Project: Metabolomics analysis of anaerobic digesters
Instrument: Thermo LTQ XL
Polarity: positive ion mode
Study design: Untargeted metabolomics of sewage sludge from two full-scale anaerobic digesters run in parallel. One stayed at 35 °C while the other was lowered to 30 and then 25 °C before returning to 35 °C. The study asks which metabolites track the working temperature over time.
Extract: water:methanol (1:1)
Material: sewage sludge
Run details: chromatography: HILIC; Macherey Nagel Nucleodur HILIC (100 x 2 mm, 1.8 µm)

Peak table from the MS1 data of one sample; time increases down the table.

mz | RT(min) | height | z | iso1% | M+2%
179.972 | 2.61 | 1.6e4 | - | - | -
114.091 | 2.61 | 8.6e3 | - | - | -
252.104 | 2.63 | 4.9e4 | - | - | -
252.087 | 2.63 | 8.5e3 | - | - | -
59.060 | 2.64 | 1.5e5 | - | - | -
252.114 | 2.64 | 4.5e4 | - | - | -
162.946 | 2.64 | 1.0e4 | - | - | -
232.165 | 2.64 | 8.9e3 | - | - | -
252.051 | 2.64 | 8.8e3 | - | - | -
111.055 | 2.64 | 8.5e3 | - | - | -
64.015 | 2.66 | 2.7e5 | - | - | -
268.096 | 2.66 | 1.7e4 | - | - | -
252.166 | 2.67 | 9.5e3 | - | - | -
177.043 | 2.67 | 8.6e3 | - | - | -
227.175 | 2.69 | 1.3e5 | 1 | 9 | -
252.118 | 2.69 | 2.2e4 | - | - | -
252.091 | 2.69 | 1.2e4 | - | - | -
164.110 | 2.70 | 1.5e5 | 1 | 7 | -
200.902 | 2.70 | 1.2e4 | - | - | -
233.149 | 2.70 | 1.1e4 | - | - | -
89.079 | 2.70 | 8.5e3 | - | - | -
60.044 | 2.72 | 2.5e5 | - | - | -
253.106 | 2.72 | 5.9e4 | - | - | -
196.027 | 2.72 | 8.8e3 | - | - | -
288.117 | 2.72 | 8.3e3 | - | - | -
252.102 | 2.73 | 3.1e4 | - | - | -
252.104 | 2.75 | 5.3e4 | - | - | -
350.326 | 2.75 | 8.7e3 | - | - | -
60.044 | 2.78 | 2.4e5 | - | - | -
182.948 | 2.78 | 1.5e4 | - | - | -
146.100 | 2.78 | 9.7e3 | - | - | -
105.042 | 2.78 | 8.4e3 | - | - | -
252.099 | 2.80 | 1.7e4 | - | - | -
59.060 | 2.81 | 1.5e5 | - | - | -
251.993 | 2.81 | 9.8e3 | - | - | -
64.015 | 2.83 | 3.1e5 | 1 | 2 | -
60.044 | 2.83 | 2.6e5 | - | - | -
145.097 | 2.83 | 2.4e5 | - | - | -
118.086 | 2.83 | 1.7e4 | - | - | -
111.066 | 2.83 | 1.3e4 | - | - | -
130.086 | 2.83 | 9.9e3 | - | - | -
64.015 | 2.86 | 2.5e5 | 1 | 2 | -
120.065 | 2.86 | 1.2e4 | - | - | -
268.097 | 2.87 | 2.0e4 | - | - | -
252.121 | 2.87 | 1.9e4 | - | - | -
252.225 | 2.87 | 9.8e3 | - | - | -
253.117 | 2.87 | 8.9e3 | - | - | -
141.032 | 2.87 | 8.3e3 | - | - | -
128.070 | 2.89 | 4.0e4 | - | - | -
252.097 | 2.89 | 1.9e4 | - | - | -
254.116 | 2.89 | 1.2e4 | - | - | -
252.088 | 2.90 | 9.4e3 | - | - | -
252.114 | 2.92 | 6.9e4 | - | - | -
283.175 | 2.92 | 3.1e4 | 1 | 16 | -
268.110 | 2.92 | 2.0e4 | - | - | -
252.122 | 2.92 | 1.6e4 | - | - | -
148.096 | 2.93 | 8.4e4 | 1 | 7 | -
137.040 | 2.93 | 7.8e3 | - | - | -
537.215 | 2.95 | 1.9e4 | - | - | -
89.079 | 2.95 | 1.1e4 | - | - | -
164.110 | 2.97 | 1.4e5 | - | - | -
159.027 | 2.97 | 9.8e3 | - | - | -
232.165 | 2.97 | 9.8e3 | - | - | -
252.128 | 2.98 | 1.4e4 | - | - | -
111.066 | 2.98 | 1.0e4 | - | - | -
123.091 | 2.98 | 9.6e3 | - | - | -
90.055 | 2.98 | 9.1e3 | - | - | -
254.116 | 3.00 | 1.1e4 | - | - | -
64.015 | 3.03 | 3.2e5 | 1 | 1 | -
327.201 | 3.03 | 8.5e3 | - | - | -
60.044 | 3.04 | 2.9e5 | 1 | 1 | -
59.060 | 3.04 | 1.5e5 | - | - | -
268.096 | 3.04 | 2.5e4 | - | - | -
150.077 | 3.04 | 9.0e3 | - | - | -
165.113 | 3.04 | 8.6e3 | - | - | -
112.895 | 3.04 | 8.2e3 | - | - | -
252.115 | 3.06 | 5.9e4 | - | - | -
301.205 | 3.06 | 1.3e4 | - | - | -
475.324 | 3.06 | 1.2e4 | - | - | -
388.254 | 3.06 | 1.1e4 | - | - | -
321.131 | 3.06 | 9.2e3 | - | - | -
64.015 | 3.07 | 3.1e5 | 1 | 1 | -
252.103 | 3.07 | 5.5e4 | - | - | -
388.147 | 3.09 | 1.6e4 | - | - | -
252.128 | 3.10 | 7.9e3 | - | - | -
59.060 | 3.13 | 1.4e5 | - | - | -
267.172 | 3.15 | 7.9e3 | - | - | -
64.015 | 3.17 | 2.5e5 | - | - | -
553.209 | 3.17 | 1.6e4 | - | - | -
252.114 | 3.18 | 4.4e4 | - | - | -
252.116 | 3.18 | 3.7e4 | - | - | -
118.086 | 3.20 | 1.1e4 | - | - | -
252.051 | 3.20 | 8.7e3 | - | - | -
79.989 | 3.21 | 3.4e5 | - | - | -
269.107 | 3.23 | 1.4e5 | - | - | -
175.001 | 3.23 | 3.8e4 | - | - | -
272.258 | 3.23 | 8.3e3 | - | - | -
64.015 | 3.24 | 3.3e5 | - | - | -
60.044 | 3.24 | 2.7e5 | - | - | -
69.044 | 3.24 | 1.9e5 | 1 | 3 | -
